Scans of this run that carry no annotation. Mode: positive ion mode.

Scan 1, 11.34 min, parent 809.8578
150.124 25
158.965 48
200.951 29
226.950 100
265.964 51
333.953 19
336.919 29
362.927 49
381.289 17
401.930 23
401.944 27
408.977 18
469.924 19
472.898 32
498.894 18
500.915 18
540.895 18
566.881 18

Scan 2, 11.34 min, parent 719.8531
129.981 16
149.056 16
158.967 15
200.950 17
226.948 100
227.962 15
242.922 21
243.940 40
294.935 17
311.928 14
336.935 15
362.919 44
378.905 17
378.941 17
401.935 21
430.909 21
462.883 16
582.867 15

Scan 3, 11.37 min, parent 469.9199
129.986 100
130.991 12
158.962 32
195.015 10
197.968 11
198.957 13
218.915 10
226.950 12
230.067 10
265.957 20
291.156 13
297.280 15
306.952 12
311.147 10
323.090 13
353.187 10
413.272 11
467.546 12

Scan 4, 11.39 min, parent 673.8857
106.952 19
129.986 33
158.966 42
172.022 16
200.952 61
226.953 100
242.931 20
243.941 19
265.964 52
266.968 41
268.941 17
268.970 16
294.940 29
336.931 73
362.927 17
404.903 20
404.931 20
407.203 18

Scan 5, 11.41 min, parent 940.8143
226.950 100
242.924 18
294.941 34
362.928 51
430.919 46
437.168 17
459.424 19
498.900 16
541.883 16
592.927 17
650.850 16
666.787 16
702.860 30
734.815 19
770.837 19
770.891 18
881.875 17
906.806 17

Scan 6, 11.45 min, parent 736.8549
158.961 70
226.950 100
269.144 17
294.943 17
362.931 42
363.931 14
367.198 20
381.290 28
430.918 92
463.877 14
473.403 16
498.911 41
532.859 15
566.893 31
597.542 18
634.880 36
696.950 14
702.858 45

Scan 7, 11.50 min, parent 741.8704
129.981 17
158.964 32
174.933 17
200.951 38
226.952 100
265.961 40
294.936 37
323.176 21
336.927 52
362.920 33
401.925 24
404.906 31
430.915 19
498.895 19
508.949 17
540.900 18
566.884 16
634.481 16

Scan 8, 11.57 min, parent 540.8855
107.966 14
129.986 11
158.962 20
199.881 12
200.951 100
226.949 22
226.980 15
227.952 15
265.967 15
277.170 13
282.283 11
289.149 13
310.133 15
357.881 13
412.229 11
465.353 11
498.283 11
538.610 12

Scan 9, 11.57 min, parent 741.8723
135.047 13
158.964 33
226.950 100
227.955 13
265.963 62
268.940 11
294.935 16
328.330 15
336.928 54
362.922 17
364.926 11
371.886 16
404.908 21
430.910 24
447.922 13
474.920 10
531.939 14
651.843 12

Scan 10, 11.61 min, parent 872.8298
158.967 29
159.970 16
226.951 100
265.960 19
362.928 59
363.913 15
404.917 18
430.912 51
431.919 24
463.207 17
469.935 15
566.906 15
600.857 14
634.896 16
666.856 14
703.880 15
770.845 18
839.836 19

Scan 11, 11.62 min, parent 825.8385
198.963 17
226.953 100
227.951 12
270.987 17
362.918 14
363.014 15
420.893 16
430.927 32
472.902 14
488.875 23
489.039 14
498.896 24
553.916 12
556.870 20
585.483 13
691.531 14
692.828 14
702.866 13

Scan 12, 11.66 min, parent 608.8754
90.974 14
158.965 15
177.072 15
200.951 100
226.952 22
243.935 20
265.959 34
281.935 12
294.933 12
336.922 36
336.965 16
337.959 13
362.929 33
401.927 12
404.910 18
447.894 13
448.903 14
607.374 15

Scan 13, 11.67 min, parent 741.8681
158.961 26
200.946 13
226.951 100
265.960 88
287.952 13
311.930 16
326.892 14
333.958 31
336.925 28
362.923 36
381.293 15
401.936 17
404.911 32
430.910 23
432.895 14
446.881 14
469.924 20
572.845 13

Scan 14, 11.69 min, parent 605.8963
129.989 13
150.100 15
158.968 13
178.132 17
197.975 18
200.949 44
226.951 100
230.066 32
239.957 16
263.090 15
265.963 52
281.124 19
298.915 16
336.930 26
339.179 15
351.229 13
448.878 18
543.405 18

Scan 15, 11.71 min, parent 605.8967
129.988 29
135.003 16
158.963 33
176.937 14
197.977 28
200.954 46
226.952 100
227.964 17
263.126 17
265.963 54
292.149 15
301.208 14
303.978 13
311.014 14
315.187 13
335.127 13
336.929 20
535.332 12

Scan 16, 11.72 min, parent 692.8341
145.955 12
147.996 15
158.963 17
200.946 14
216.918 31
218.916 11
226.952 100
284.906 27
286.901 12
336.937 20
352.903 25
354.903 13
362.927 25
367.894 13
420.877 20
550.860 12
579.879 12
623.252 12

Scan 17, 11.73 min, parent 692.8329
158.963 56
200.953 30
216.923 48
226.953 100
227.951 17
270.981 30
285.934 19
294.941 19
334.950 18
352.904 23
362.928 29
381.319 20
404.915 20
420.884 26
472.891 18
505.160 19
612.845 19
689.404 18

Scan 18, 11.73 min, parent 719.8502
158.963 17
214.119 7
226.951 100
243.941 7
265.971 11
294.938 13
311.106 8
311.924 10
315.188 6
336.926 8
338.163 6
362.928 15
363.192 6
445.006 8
472.973 7
515.884 8
634.890 6
663.877 7

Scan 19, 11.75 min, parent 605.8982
135.057 11
158.967 18
172.121 15
200.951 100
226.951 60
265.961 40
266.986 14
301.206 15
327.193 14
333.232 11
336.919 10
356.998 12
377.253 10
378.909 11
379.925 11
430.921 10
475.317 10
506.824 9

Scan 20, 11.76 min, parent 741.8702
158.967 26
200.948 46
226.952 100
228.964 15
229.953 16
242.922 13
243.940 16
265.964 40
302.087 14
311.015 16
332.143 16
336.926 46
362.922 19
373.951 14
377.953 13
401.933 32
404.912 13
469.928 20

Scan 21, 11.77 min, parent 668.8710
150.127 10
156.940 10
158.965 11
226.949 100
295.159 10
326.899 11
362.924 43
430.310 9
430.913 88
432.907 11
488.878 9
498.899 26
516.907 11
564.946 8
566.888 32
628.883 9
634.888 16
636.657 12

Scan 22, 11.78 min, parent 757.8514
226.949 100
265.959 16
294.968 14
362.929 33
393.289 14
401.942 16
420.880 27
430.908 21
430.940 13
483.174 13
488.867 15
489.886 13
540.903 19
541.871 13
556.862 27
634.872 17
673.902 14
755.441 23

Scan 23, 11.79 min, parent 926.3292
191.928 17
200.951 15
226.949 100
268.962 20
362.926 34
430.911 37
446.987 16
514.870 15
566.896 16
584.882 17
634.878 29
635.864 15
651.872 16
719.848 14
720.884 16
794.836 14
796.773 15
906.854 17

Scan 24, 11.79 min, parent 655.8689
106.951 18
129.989 32
200.954 17
226.950 100
243.950 19
265.967 19
336.925 20
362.932 22
363.930 18
403.210 19
404.923 19
430.907 28
448.874 17
566.892 23
570.846 17
591.340 16
598.860 17
653.519 17

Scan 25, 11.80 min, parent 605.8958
129.988 29
158.959 24
197.972 14
200.950 68
226.071 12
226.952 89
243.959 12
265.811 12
265.959 100
268.935 14
330.898 12
340.907 17
362.996 15
375.937 12
378.883 13
379.906 15
434.890 18
469.923 13

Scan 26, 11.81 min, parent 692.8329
130.002 12
158.961 17
186.951 12
200.948 24
216.922 31
216.944 15
226.947 100
265.959 11
285.912 12
314.906 14
336.926 30
352.897 15
354.898 17
362.925 12
419.957 11
422.886 13
623.264 12
691.139 12

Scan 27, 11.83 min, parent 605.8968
129.984 14
158.964 54
200.951 76
226.949 100
227.952 18
243.937 15
265.961 55
266.962 16
268.950 13
270.989 20
307.206 14
331.257 13
336.924 27
348.987 14
355.922 14
362.913 14
473.398 13
604.362 15

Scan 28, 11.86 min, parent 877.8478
116.987 13
158.970 18
215.118 21
217.103 100
226.948 73
265.961 44
362.923 28
401.936 27
430.910 35
447.901 12
469.925 39
470.938 13
472.916 13
540.887 19
541.083 12
566.888 13
702.841 15
796.812 13

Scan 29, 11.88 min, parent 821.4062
129.984 16
158.096 16
158.963 16
226.951 46
265.962 25
366.942 16
401.154 16
404.902 15
414.915 18
420.887 22
430.915 37
454.117 17
488.859 15
530.845 14
685.435 97
685.661 15
686.437 100
687.444 25

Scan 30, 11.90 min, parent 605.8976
122.102 17
129.987 42
135.030 20
158.960 42
197.974 34
200.954 100
226.906 21
226.950 66
226.987 15
227.948 24
237.106 15
265.961 76
268.716 17
298.917 17
337.925 17
344.110 21
430.912 16
498.920 19

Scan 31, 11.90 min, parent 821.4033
129.992 18
157.097 20
226.947 52
227.951 18
266.964 18
270.968 17
352.901 17
353.106 20
362.921 32
371.235 16
391.916 18
430.906 27
439.055 20
446.874 18
515.400 21
631.978 18
685.435 100
686.444 43

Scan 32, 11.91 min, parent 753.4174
158.963 18
226.950 56
265.957 32
296.942 21
352.889 18
362.930 21
430.922 35
434.911 19
447.915 23
470.922 19
685.425 100
686.441 42
709.392 34
710.379 19
711.373 23
712.366 22
713.360 19
716.467 23

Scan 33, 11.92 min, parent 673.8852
158.964 39
197.975 16
200.949 50
201.964 17
226.948 96
265.960 100
270.968 17
294.936 16
304.965 15
332.985 17
336.930 31
336.996 15
337.928 28
362.919 25
374.940 15
401.933 38
444.362 16
519.401 16

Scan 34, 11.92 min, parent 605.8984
129.982 51
132.979 16
158.962 100
197.965 27
200.950 78
226.949 31
242.927 23
249.155 16
265.960 73
266.956 19
336.920 33
337.149 16
362.926 15
363.161 17
379.905 17
489.394 17
537.397 15
563.383 15

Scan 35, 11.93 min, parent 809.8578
150.126 100
151.129 9
201.956 6
226.948 19
265.963 8
310.915 6
333.941 9
336.925 10
362.931 14
401.936 5
404.914 6
405.928 5
430.910 12
430.973 5
472.896 6
498.894 5
572.880 6
638.880 6

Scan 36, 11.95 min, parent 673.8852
129.988 15
158.962 21
176.930 13
200.952 53
226.948 50
250.154 13
263.185 15
265.960 100
266.954 25
333.943 15
336.921 20
362.921 29
393.301 13
430.909 27
431.919 13
437.192 13
447.897 18
540.890 15

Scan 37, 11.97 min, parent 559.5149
135.005 8
149.010 6
158.966 10
159.969 6
200.952 5
216.921 12
216.976 5
218.920 9
226.949 20
228.957 4
265.967 5
277.018 4
298.919 4
352.883 4
357.147 5
430.187 4
483.896 5
559.516 100

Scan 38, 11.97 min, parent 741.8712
200.949 30
202.991 14
226.951 100
227.954 13
243.932 23
265.961 58
333.955 26
336.844 18
336.924 34
362.918 45
378.907 14
404.911 34
429.296 13
430.919 25
472.892 15
498.911 25
641.135 14
643.112 13

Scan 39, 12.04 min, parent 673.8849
129.987 19
158.962 31
200.950 91
221.976 14
226.952 100
227.963 15
265.962 71
268.955 17
294.954 14
336.920 45
346.971 16
378.915 34
401.933 31
404.914 17
430.911 15
447.918 15
469.915 15
543.489 16

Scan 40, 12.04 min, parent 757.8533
129.984 15
158.968 25
219.130 15
226.948 100
227.950 17
264.134 16
265.961 37
294.937 24
333.945 16
352.891 27
362.923 29
380.245 14
400.900 15
420.895 23
430.914 39
472.907 36
608.867 17
686.461 22

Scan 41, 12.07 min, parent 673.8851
129.988 18
158.961 24
200.953 40
226.950 70
243.942 12
251.124 10
265.961 100
266.959 33
266.988 11
336.922 18
352.887 12
362.925 12
368.963 15
401.938 20
402.935 11
437.197 11
571.356 12
648.792 11

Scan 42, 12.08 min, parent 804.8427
158.964 25
226.951 98
227.948 15
265.955 13
362.923 74
363.931 12
404.927 15
423.133 14
430.911 100
431.921 38
465.367 12
469.933 15
498.908 22
514.879 13
566.897 31
634.873 46
702.873 15
770.836 16

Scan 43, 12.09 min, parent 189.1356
119.082 16
121.060 7
132.085 17
133.077 14
134.095 100
134.153 5
135.095 31
136.073 13
145.093 18
146.099 14
148.111 13
149.121 40
150.137 12
159.037 6
159.091 21
160.110 7
174.123 5
189.138 12

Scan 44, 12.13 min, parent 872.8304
158.966 28
200.949 12
226.952 100
242.935 13
358.096 14
362.923 69
362.957 15
430.915 20
448.888 13
498.897 27
499.907 13
559.389 13
566.885 20
601.066 15
634.885 18
702.855 18
770.860 24
771.895 13

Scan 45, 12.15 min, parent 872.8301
90.980 13
158.966 24
226.950 100
227.951 21
242.923 12
296.938 12
362.928 16
379.905 11
419.315 13
430.914 53
432.929 11
455.019 13
498.908 23
566.871 22
600.822 19
634.862 16
770.859 26
838.872 15

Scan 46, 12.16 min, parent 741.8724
159.034 16
200.952 38
226.951 100
239.970 16
255.114 15
265.964 90
266.975 20
294.933 23
324.236 17
336.927 40
362.935 22
367.341 15
401.944 36
404.918 42
404.967 18
429.309 15
430.924 38
651.870 17

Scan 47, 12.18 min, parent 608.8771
158.963 18
200.956 66
203.065 23
221.115 16
226.954 100
247.186 17
265.962 70
268.936 21
270.973 20
304.970 17
336.925 77
362.933 35
381.050 17
402.934 18
404.917 39
472.898 28
540.896 17
544.838 18

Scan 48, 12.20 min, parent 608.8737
200.953 64
226.953 53
227.952 17
242.918 19
245.153 20
265.965 44
268.938 18
270.980 28
317.010 20
336.926 100
362.926 48
378.905 17
379.917 20
401.926 28
404.918 31
447.911 20
515.898 26
584.910 19

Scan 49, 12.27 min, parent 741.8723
158.989 26
200.982 15
226.987 100
227.990 14
266.009 27
294.991 23
334.013 20
336.987 71
352.962 15
362.987 49
363.020 25
404.979 21
430.968 16
430.993 26
470.029 18
490.983 15
628.934 15
739.778 15

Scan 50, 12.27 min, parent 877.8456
158.990 36
200.987 19
226.989 100
229.812 20
266.006 30
294.987 18
334.007 22
401.905 20
402.003 25
405.989 17
430.990 67
446.976 23
470.004 36
498.985 20
500.974 19
538.002 32
540.994 33
605.997 33

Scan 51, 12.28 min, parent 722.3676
162.042 20
198.011 15
226.987 100
242.960 30
243.976 18
266.008 33
362.992 36
378.977 20
404.983 16
430.986 23
447.982 20
514.966 20
540.976 27
566.984 24
676.985 23
685.549 15
702.971 16
703.013 15

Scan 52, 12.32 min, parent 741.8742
200.975 18
226.978 100
265.995 45
315.992 11
335.011 11
336.966 65
362.974 24
404.967 20
407.263 11
430.969 42
435.005 11
437.252 13
472.958 16
556.284 11
556.936 13
566.971 11
573.002 14
706.934 12

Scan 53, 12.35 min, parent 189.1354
130.074 16
134.109 100
146.104 18
147.112 11
149.134 88
150.139 14
159.107 18
160.127 22
163.140 19
171.120 13
172.129 14
174.122 6
175.159 19
175.180 7
176.158 8
185.130 14
187.144 12

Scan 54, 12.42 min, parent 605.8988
129.989 21
132.991 21
158.965 18
197.987 20
200.958 100
226.956 76
239.962 15
249.154 16
265.971 80
268.941 18
294.944 24
304.272 17
336.932 30
351.163 15
362.933 26
400.969 16
424.880 16
537.266 14

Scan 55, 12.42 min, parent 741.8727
130.998 12
158.964 13
192.075 12
200.958 18
226.957 100
227.961 12
261.158 11
265.970 23
268.950 12
291.179 11
333.960 23
336.938 41
379.943 15
381.307 14
401.955 15
404.927 14
506.852 11
556.867 11

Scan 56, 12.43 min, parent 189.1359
70.067 16
107.090 15
110.089 19
118.065 15
119.075 19
120.082 17
134.097 100
135.100 62
146.093 21
148.111 15
149.121 59
150.119 15
158.091 17
160.116 34
161.110 15
172.114 15
173.113 9
174.112 30

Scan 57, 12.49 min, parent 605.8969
129.990 22
158.964 51
197.982 25
200.955 69
221.976 12
226.957 100
232.072 15
235.143 14
243.947 16
249.081 13
265.964 46
266.959 12
301.219 13
336.937 40
352.922 15
434.914 13
482.220 13
505.903 14

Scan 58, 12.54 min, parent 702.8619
158.980 10
226.977 100
227.979 4
228.974 3
294.971 19
362.969 25
363.970 3
364.969 2
430.964 10
498.954 3

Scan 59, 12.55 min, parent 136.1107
82.100 11
91.062 7
93.069 8
103.064 5
106.077 39
106.095 8
107.085 9
108.092 5
118.077 5
119.086 7
120.094 62
121.102 100
121.945 5
121.983 3
122.104 21
123.108 6
134.113 67

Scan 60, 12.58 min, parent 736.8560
158.983 37
226.983 100
227.982 18
242.957 10
294.982 36
354.950 13
362.976 59
363.995 20
430.978 76
431.989 11
498.979 18
531.039 12
566.974 19
601.294 11
622.975 11
634.964 13
635.994 12
703.962 19

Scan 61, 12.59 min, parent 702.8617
158.991 10
226.991 100
227.992 4
228.994 3
294.986 17
362.990 25
363.985 6
364.997 2
430.990 10
431.989 2
498.984 4
566.987 4
598.505 2

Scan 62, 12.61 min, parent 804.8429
158.986 15
216.961 8
226.983 100
227.998 16
228.990 16
362.980 37
364.003 8
430.976 30
431.986 8
432.983 8
498.974 24
537.993 8
566.975 29
702.959 12
703.028 8
757.252 8
770.949 10
770.984 11

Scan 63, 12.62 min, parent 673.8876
130.002 10
135.023 9
158.984 31
200.979 18
207.119 10
226.983 100
264.959 9
266.001 48
305.179 9
333.981 10
336.979 19
404.964 12
408.957 9
420.983 10
431.986 12
447.980 11
543.017 10
582.958 9

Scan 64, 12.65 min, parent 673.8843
129.996 10
156.961 12
158.970 44
197.981 22
200.959 32
226.964 50
227.968 14
242.936 18
265.974 100
294.957 10
301.221 10
333.176 12
336.942 12
362.944 23
437.207 11
443.945 13
446.915 13
472.957 10

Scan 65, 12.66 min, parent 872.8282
158.961 12
226.951 100
336.923 14
354.098 13
362.927 47
369.118 20
430.917 42
498.910 13
531.868 13
566.895 22
598.850 11
634.884 21
670.834 13
702.880 18
706.386 12
734.838 12
770.911 14
838.837 14

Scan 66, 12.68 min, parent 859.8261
158.964 62
226.950 100
294.943 18
336.934 42
362.923 46
406.963 20
427.371 20
583.872 18
605.906 24
634.902 27
673.886 21
676.868 18
677.992 16
702.882 28
707.841 16
719.863 16
744.887 20
857.835 21

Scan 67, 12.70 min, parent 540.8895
129.988 26
133.986 20
134.999 10
155.962 14
158.964 33
174.947 10
200.950 100
226.951 33
231.067 11
242.920 12
265.959 21
310.930 15
332.074 14
366.918 15
378.072 12
483.526 11
504.819 15
538.607 13

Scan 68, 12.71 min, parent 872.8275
158.962 23
200.952 9
226.953 100
362.929 32
430.914 57
430.994 9
469.923 10
498.893 8
502.866 9
512.291 10
537.919 17
566.904 10
568.915 12
634.885 18
647.882 9
702.868 22
770.858 15
838.829 11

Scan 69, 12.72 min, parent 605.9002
129.987 20
158.963 65
200.951 99
201.958 16
226.951 100
228.967 17
230.964 15
242.954 17
265.962 41
266.053 20
266.968 19
267.063 18
302.218 18
310.997 15
336.924 27
362.240 19
427.267 15
502.897 15

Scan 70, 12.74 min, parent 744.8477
176.967 17
200.951 32
226.952 100
242.927 22
281.165 19
294.939 24
336.930 56
371.070 17
388.225 18
401.941 40
430.916 41
446.900 18
469.917 42
470.919 19
472.912 77
473.907 36
540.880 26
711.461 21

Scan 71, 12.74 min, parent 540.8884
106.952 12
129.986 17
135.004 10
140.955 10
158.963 21
174.939 12
197.982 18
200.952 100
204.139 10
226.953 24
230.058 9
242.926 18
270.974 13
283.272 9
289.218 10
315.206 13
357.277 11
539.371 10

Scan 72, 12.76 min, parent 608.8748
129.987 35
132.988 19
134.021 16
158.967 19
197.982 32
200.951 81
201.953 15
226.952 100
227.956 33
228.955 16
265.964 19
266.963 15
267.966 18
270.978 15
347.174 19
379.910 19
393.316 16
479.310 20

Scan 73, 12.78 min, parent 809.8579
150.142 30
158.976 23
217.128 19
226.971 81
227.006 18
227.974 28
265.986 100
294.966 19
333.988 21
336.957 25
340.084 18
362.958 40
401.977 39
430.948 23
436.921 17
469.971 44
472.951 40
624.911 24

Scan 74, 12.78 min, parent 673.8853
158.977 18
200.971 81
226.973 99
242.952 16
265.987 100
336.960 39
336.994 19
379.959 16
401.968 20
402.985 21
404.956 16
408.968 20
430.948 17
471.009 16
490.435 16
502.944 16
515.926 16
566.940 19

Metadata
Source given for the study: Scleractinia
Instrument: maXis
Preparation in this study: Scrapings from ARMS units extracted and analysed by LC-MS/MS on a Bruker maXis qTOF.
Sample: setting: coral reef with pH gradient, Papua New Guinea; material: ARMS unit scrapings; method: maXis qTOF LC-MS
Study: Papua New Guinea pH gradient ARMS
Keywords: marine, coral, ARMS
